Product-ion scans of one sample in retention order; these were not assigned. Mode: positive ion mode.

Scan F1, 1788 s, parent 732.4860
283.226	100
487.284	89
469.374	44
655.501	39
287.119	33
715.524	7
597.475	5
184.019	5
283.833	5

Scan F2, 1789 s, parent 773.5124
184.073	100
185.077	10
124.999	5
269.247	4
111.043	4
241.143	4

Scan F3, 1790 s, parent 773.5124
755.630	100
756.541	41
675.699	30
184.062	26
754.777	23
741.596	23
712.774	22
715.677	21
661.552	21
713.657	20
737.717	19
639.584	14
649.616	13
660.571	13

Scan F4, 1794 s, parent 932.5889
655.530	100
687.408	97
469.419	75
855.616	74
269.243	67
501.327	65
669.555	55
301.139	31
455.401	26
315.193	16
629.367	14
783.665	6
688.063	5
797.587	4

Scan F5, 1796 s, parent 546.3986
283.239	100
529.397	68
301.143	56
469.391	18
528.560	14
283.844	5

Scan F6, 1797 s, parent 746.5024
469.386	100
269.233	81
501.281	69
669.513	69
315.174	38
729.593	13
728.774	7
184.022	5

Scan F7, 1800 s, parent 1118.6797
687.522	100
873.582	93
655.544	90
855.664	77
841.636	60
1041.740	60
469.516	47
269.316	46
501.346	36
455.371	35
301.167	30
487.349	24
983.766	17
815.548	17

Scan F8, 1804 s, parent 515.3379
459.264	100
441.254	33
403.202	19

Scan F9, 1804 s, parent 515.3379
459.345	100
441.322	19
497.453	13
498.409	4

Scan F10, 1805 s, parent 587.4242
351.336	100
569.504	60
459.394	37
135.080	26
473.405	22
341.174	19
161.131	16
569.382	16
307.143	15
572.235	14
384.079	13
106.876	12
433.353	12
391.463	11

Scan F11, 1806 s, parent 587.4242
569.576	100
570.435	29
529.613	17
527.561	14
568.787	12
555.478	9
543.375	6
528.948	6
541.508	6
559.617	6
369.415	6
499.336	5
457.322	5
530.739	5

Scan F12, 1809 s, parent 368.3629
340.371	100
350.359	37
319.330	14
351.231	5

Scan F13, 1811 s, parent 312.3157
294.254	100
276.294	57
295.259	57
277.266	30

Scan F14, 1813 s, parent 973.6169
955.859	100
930.153	47
954.964	35
956.722	33
941.752	33
946.490	26
947.465	24
926.027	24
485.325	23
958.004	23
912.718	22
776.946	21
667.573	21
901.889	19

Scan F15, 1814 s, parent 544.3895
526.578	100
527.476	63
457.273	28
488.439	22
525.645	19
509.369	16
486.488	16
487.774	16
485.399	16
355.390	12
535.491	10
227.221	10
512.472	10
484.372	9

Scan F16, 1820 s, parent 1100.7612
227.144	100
1083.822	27
359.241	12
271.206	6
255.194	6
857.465	5
1082.927	4

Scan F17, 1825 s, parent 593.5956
284.340	100
575.564	15
310.339	10
585.212	9
535.480	5
576.542	4

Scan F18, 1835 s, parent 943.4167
925.762	100
309.325	86
907.839	36
924.798	31
893.726	24
718.145	20
884.837	20
926.820	20
843.693	20
858.743	19
883.739	19
899.128	18
934.378	18
633.662	18

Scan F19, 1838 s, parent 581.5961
298.317	100
284.330	20
298.993	7
563.519	5
525.239	4

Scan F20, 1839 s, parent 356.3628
338.371	100
295.315	30
339.305	18
310.335	17
296.322	6

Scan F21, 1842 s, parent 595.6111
511.374	100
502.096	87
457.345	81
108.044	67
535.312	51
393.044	47
101.980	44
466.120	42
127.100	42
577.942	39
500.687	39
179.089	38
95.087	38
182.176	37

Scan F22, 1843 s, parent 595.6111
298.291	100
577.483	16
537.445	8
578.455	6

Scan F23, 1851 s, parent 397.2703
379.323	100
378.426	57
354.414	57
323.367	45
109.117	25
337.266	25
151.169	24
361.377	23
360.445	22
355.356	22
165.174	21
352.370	20
369.426	17
137.078	16

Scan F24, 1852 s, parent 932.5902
687.404	100
283.256	92
669.529	75
487.301	63
855.649	57
469.414	49
483.413	25
655.539	24
301.165	22
797.552	11
887.550	10
287.154	7
615.375	6

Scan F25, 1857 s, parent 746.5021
283.318	100
501.332	66
669.543	44
483.432	41
301.201	35
469.431	23
729.583	9

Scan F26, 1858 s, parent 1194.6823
1177.849	100
1176.775	76
1134.829	70
1049.794	67
1136.090	55
910.378	46
872.622	46
1082.161	45
909.585	41
436.448	40
717.401	39
887.745	39
420.389	36
1159.006	35

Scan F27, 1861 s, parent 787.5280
184.060	100
769.643	47
770.692	35
602.624	31
434.387	24
729.674	22
751.730	16
769.039	15
727.555	12
503.342	11
255.255	9
185.124	9
711.540	8
490.495	7

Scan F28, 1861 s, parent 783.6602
184.073	100
146.981	32
185.076	12
578.520	10
600.503	5

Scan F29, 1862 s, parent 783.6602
724.584	100
765.596	57
725.656	30
723.577	22
747.561	18
766.612	17
600.655	15
184.115	12
751.582	10
707.812	9
686.729	9
498.811	8
499.534	6
685.695	6

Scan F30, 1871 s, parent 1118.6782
873.572	100
673.402	56
1041.713	39
855.633	38
669.487	30
487.256	26
469.391	23
283.208	23
655.516	22
983.678	15
483.398	14
473.320	11
301.137	11
287.127	11

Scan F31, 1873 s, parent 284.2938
284.290	100
266.218	25
267.147	12
230.238	9
229.263	9
224.113	8
242.200	4
248.279	3
214.211	3
249.247	3
225.245	3
200.205	3
197.124	2
172.115	2

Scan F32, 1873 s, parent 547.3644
529.472	100
530.422	41
515.543	29
528.542	24
487.452	14
489.463	12
514.535	9
511.411	9
501.483	7
488.508	6
503.531	5
512.436	5
516.377	5
283.261	4

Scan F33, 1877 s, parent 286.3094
268.284	100
269.244	29
251.231	6
226.139	5
225.023	4

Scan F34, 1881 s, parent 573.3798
555.475	100
515.350	32
554.475	24
556.476	23
435.467	12
485.428	10
541.495	10
441.385	10
537.250	9
287.252	9
516.471	9
286.228	9
513.599	8
497.416	8

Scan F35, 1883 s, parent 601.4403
583.472	100
584.474	56
545.406	23
543.604	20
592.813	16
582.596	16
271.304	13
542.909	12
489.401	11
569.593	11
488.512	11
541.471	11
270.282	10
557.623	10

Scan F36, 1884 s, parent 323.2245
305.298	100
267.255	13
265.311	12
287.227	11
263.189	11
238.900	10
168.206	10
111.114	9
281.287	8
179.163	8
223.272	7
304.304	7
123.145	6
237.285	6

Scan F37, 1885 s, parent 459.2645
403.202	100
247.105	48
347.139	40
246.102	32
248.111	12
291.077	6
441.189	6
443.192	5

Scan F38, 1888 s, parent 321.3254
303.277	100
265.087	81
123.137	8
275.252	8
261.209	8
233.294	7
219.211	6
137.124	6
304.203	6
251.302	5
195.157	5
237.231	5
111.082	5
191.139	5

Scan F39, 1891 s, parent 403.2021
347.210	100
385.363	15
384.374	7
329.138	6
286.352	5

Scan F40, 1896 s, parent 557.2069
540.247	100
539.634	50
340.025	15
183.120	15
538.510	14

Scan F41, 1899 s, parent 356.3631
338.344	100
339.237	33
295.254	25
356.365	12
297.340	11
90.026	10
243.191	9
310.333	9
296.319	8
328.339	6

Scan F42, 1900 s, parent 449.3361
431.448	100
389.320	24
432.405	16
392.455	13
393.336	12
413.423	12
417.449	8
375.437	8
403.353	7
433.272	7
405.354	5
123.121	5
323.114	4
361.309	4

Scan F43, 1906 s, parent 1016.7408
227.142	100
999.862	16
227.888	9
359.316	8
271.274	7
255.216	5

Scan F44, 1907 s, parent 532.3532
514.496	100
476.357	80
515.347	72
475.377	24
472.363	23
500.591	15
513.537	15
473.382	14
474.429	14
523.509	14
496.510	13
469.249	10
420.329	9
249.109	9

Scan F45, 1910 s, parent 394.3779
376.376	100
377.349	55
336.363	34
282.228	15
362.363	15
358.378	14
335.272	12
151.064	11
281.199	10
150.015	9
338.286	6
352.427	6
123.124	6
334.265	5

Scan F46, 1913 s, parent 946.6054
283.277	100
669.535	80
701.432	74
501.318	74
483.481	68
869.761	62
683.575	35
469.404	32
301.144	25
315.197	16
757.453	7
629.473	6
869.052	6
785.617	5

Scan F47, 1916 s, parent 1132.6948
283.212	100
687.528	89
887.585	82
1055.756	69
669.567	57
869.652	56
855.728	49
483.431	42
301.097	32
469.450	30
501.408	28
487.322	27
815.613	19
983.841	11

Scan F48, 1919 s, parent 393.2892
281.183	100
149.038	79
375.398	77
280.210	75
150.037	66
335.377	52
151.049	50
113.142	36
114.116	27
71.086	18
262.216	17
279.130	17
167.062	16
168.109	16

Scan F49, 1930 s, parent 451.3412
433.482	100
392.350	35
391.291	13
415.496	9
434.446	9
393.453	8
169.122	6
349.303	4

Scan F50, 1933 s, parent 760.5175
184.073	100
283.262	65
115.075	40
315.179	14
255.158	11
201.111	11
183.101	9
229.215	7
483.367	6
129.054	4
111.044	4

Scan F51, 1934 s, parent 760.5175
283.299	100
483.461	81
515.353	72
683.590	48
315.225	42
184.086	34
743.615	17
742.813	7
571.506	5
385.334	4
599.528	4
413.346	4
505.171	4
611.583	4

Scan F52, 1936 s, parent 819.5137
634.720	100
801.652	81
802.663	44
759.517	33
633.634	25
760.662	16
707.542	14
775.683	14
773.603	12
789.398	11
743.641	11
779.344	10
792.509	10
582.540	10

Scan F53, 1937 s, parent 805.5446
414.271	100
413.279	69
415.257	60
788.732	36
787.662	15
620.633	11
662.591	9
606.607	5

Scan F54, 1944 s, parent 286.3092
268.306	100
286.310	81
269.194	39
177.087	4

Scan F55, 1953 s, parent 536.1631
299.061	100
281.050	67
149.044	67
344.975	32
415.035	20
167.055	16
359.027	14
104.107	12
221.084	12
326.964	10
223.063	9
341.016	9
225.042	7
184.073	7

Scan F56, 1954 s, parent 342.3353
342.338	100
314.340	20
324.325	16
272.294	14
270.315	9
282.278	8
95.085	7
300.289	7
286.283	6
97.101	5
312.323	5
109.101	5
272.257	4
118.086	4

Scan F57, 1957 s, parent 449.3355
431.336	100
389.381	24
432.384	14
413.466	13
391.436	10
433.093	9
407.469	9
375.282	6
417.406	6
123.120	6
349.389	5
414.439	5
137.128	4
377.357	4

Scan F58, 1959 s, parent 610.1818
355.069	100
285.009	25
221.084	25
299.061	20
149.044	16
239.094	14
281.050	13
400.984	10
415.035	9
593.282	7
418.994	6
266.998	4
344.975	4

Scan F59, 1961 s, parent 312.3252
312.326	100
312.361	36
311.316	10
311.291	6
312.251	2
312.220	1
312.185	1
312.204	1
312.152	1
312.171	1

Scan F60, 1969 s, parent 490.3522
473.401	100
455.430	22
273.117	16
329.180	14
151.117	5
434.287	4

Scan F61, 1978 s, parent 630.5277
518.481	100
476.454	11
475.478	8
519.141	7

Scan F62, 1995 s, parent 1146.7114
901.541	100
869.663	75
701.410	75
1069.800	69
483.495	68
683.649	56
501.396	56
283.341	51
883.702	30
301.261	27
669.520	23
957.794	17
997.771	14
829.586	14

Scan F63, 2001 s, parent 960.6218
683.528	100
715.463	87
483.430	81
283.244	80
883.660	64
515.337	53
315.256	38
799.656	16
771.627	14
811.685	11
943.469	10
599.453	10
455.271	10
413.320	7

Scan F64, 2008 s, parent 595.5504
286.203	100
519.504	34
595.547	29
577.524	27
537.436	7
578.380	7
539.291	6

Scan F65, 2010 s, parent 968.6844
227.200	100
283.262	20
171.137	17

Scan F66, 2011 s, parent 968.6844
227.166	100
283.242	36
951.728	15
950.780	5
255.205	4

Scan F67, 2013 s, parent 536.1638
299.061	100
281.050	71
149.044	54
415.035	50
344.975	20
359.027	15
167.055	13
221.084	11
223.063	10
341.017	10
239.094	7
326.965	6
147.065	4

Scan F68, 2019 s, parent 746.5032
297.242	100
473.294	82
483.429	58
669.562	53
287.118	26
184.004	7
728.864	7
729.623	6
611.621	6
297.847	5

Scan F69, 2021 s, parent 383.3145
267.237	100
365.352	54
95.065	23
97.080	18
249.212	17
123.066	16
109.075	15
323.274	15
137.070	13
111.063	12
355.361	9
165.154	8
327.256	8
354.418	8

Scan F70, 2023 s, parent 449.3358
431.430	100
389.390	18
432.360	14
391.395	11
413.435	9
433.263	9
123.039	6
403.483	6
393.306	5
417.356	5

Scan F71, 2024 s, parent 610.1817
355.069	100
285.009	28
221.084	26
299.061	20
149.044	17
281.050	14
239.094	14
400.984	12
415.035	10
418.994	7
344.976	5
266.998	4
167.055	4

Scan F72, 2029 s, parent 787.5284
184.015	100
696.610	81
769.540	67
770.562	65
602.667	47
729.266	27
185.115	18
758.106	17
727.681	15
638.783	13
751.584	12
706.427	12
752.653	12
755.225	11

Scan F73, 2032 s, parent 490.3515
473.380	100
455.349	18
329.201	16
151.095	10

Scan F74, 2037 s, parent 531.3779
513.497	100
475.277	97
512.864	20
514.405	18
473.376	17
471.328	12
499.339	12
385.362	11
495.473	10
419.288	9
489.278	8
472.651	7
522.576	7
443.449	6

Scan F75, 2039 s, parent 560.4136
297.303	100
543.479	19
287.204	16
483.456	14
542.820	10
298.129	4

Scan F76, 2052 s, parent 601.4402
95.086	100
109.101	77
123.117	60
140.143	55
121.101	55
107.086	53
133.085	47
549.962	46
574.381	42
154.817	39
201.021	38
194.968	37
191.238	37
223.162	35

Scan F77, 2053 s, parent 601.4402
583.562	100
584.612	57
541.457	17
527.359	16
543.479	15
569.572	13
582.771	13
555.558	11
525.297	11
401.239	11
593.548	10
545.384	10
566.395	9
418.489	9

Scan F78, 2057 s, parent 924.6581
227.200	100
283.262	15
171.137	14

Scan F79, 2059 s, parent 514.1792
246.102	100
514.179	42
247.109	18
499.156	9

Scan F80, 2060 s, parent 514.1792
246.065	100
497.343	35
496.543	23
247.065	13
409.159	12
481.110	12
456.316	10
255.044	9
233.133	9
495.424	8
269.120	7
499.232	7

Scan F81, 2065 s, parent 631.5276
519.436	100
518.445	49
545.498	17
433.366	14
432.361	13
489.443	8
477.426	7
613.539	7
544.486	6
517.463	5
476.441	5
431.359	4

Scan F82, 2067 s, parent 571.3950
553.523	100
554.508	57
552.506	40
562.923	37
515.432	25
513.501	25
286.324	23
511.398	22
512.476	15
514.489	12
309.238	9
467.313	8
497.328	8
459.513	8

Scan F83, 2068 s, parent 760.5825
184.048	100
505.163	15
297.277	14
742.622	13
575.634	12
743.576	12
281.014	11
683.518	10
487.363	10
431.123	10
483.409	9
283.056	8
301.132	6
504.210	6

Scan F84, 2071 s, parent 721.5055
703.647	100
704.562	41
571.545	34
689.641	32
702.720	29
184.036	28
663.652	22
661.678	18
623.720	17
468.504	14
647.674	14
685.694	12
712.531	11
662.715	11

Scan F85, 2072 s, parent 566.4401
549.503	100
548.584	48
369.403	25
508.492	16
547.926	14
531.481	12
506.525	11
511.261	9
530.574	8
311.282	8
210.177	8
227.270	8
534.505	7
507.485	6

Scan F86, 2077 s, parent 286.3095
268.224	100
286.306	58
269.152	47
177.119	13
226.139	10
258.163	6
254.194	6
240.110	5

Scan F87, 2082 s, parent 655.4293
637.372	100
599.309	61
597.527	38
638.435	34
617.606	29
616.622	27
623.667	17
619.472	16
595.460	16
524.672	13
579.406	12
581.500	11
523.329	11
543.461	11

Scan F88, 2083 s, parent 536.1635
299.061	100
281.050	70
149.044	52
415.035	48
344.975	21
359.027	16
167.055	14
221.084	12
223.063	11
341.016	10
326.965	6
239.094	6
147.065	4

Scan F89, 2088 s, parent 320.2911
303.264	100
285.157	40
137.066	38
109.098	35
284.220	34
260.215	32
218.166	26
264.270	23
222.284	23
250.261	22
220.190	21
152.150	19
159.012	17
311.273	17

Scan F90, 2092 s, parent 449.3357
431.421	100
389.365	16
413.422	13
432.351	12
391.475	11
123.113	8
417.488	8
405.666	5
393.363	5
349.347	4
392.480	4
419.476	4
433.231	4

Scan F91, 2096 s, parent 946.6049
683.575	100
673.408	86
297.261	75
869.664	74
487.291	71
483.409	45
497.445	43
669.609	23
301.147	22
287.134	19
811.681	12
615.395	7
929.762	6

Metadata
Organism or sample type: Homo sapiens
Mass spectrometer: LTQ Orbitrap Velos
Sample: time: 0 h; method: lipidomics LC-MS/MS, HSST3 column, positive mode; treatment: icMERS-CoV infection; material: primary lung fibroblasts
Title: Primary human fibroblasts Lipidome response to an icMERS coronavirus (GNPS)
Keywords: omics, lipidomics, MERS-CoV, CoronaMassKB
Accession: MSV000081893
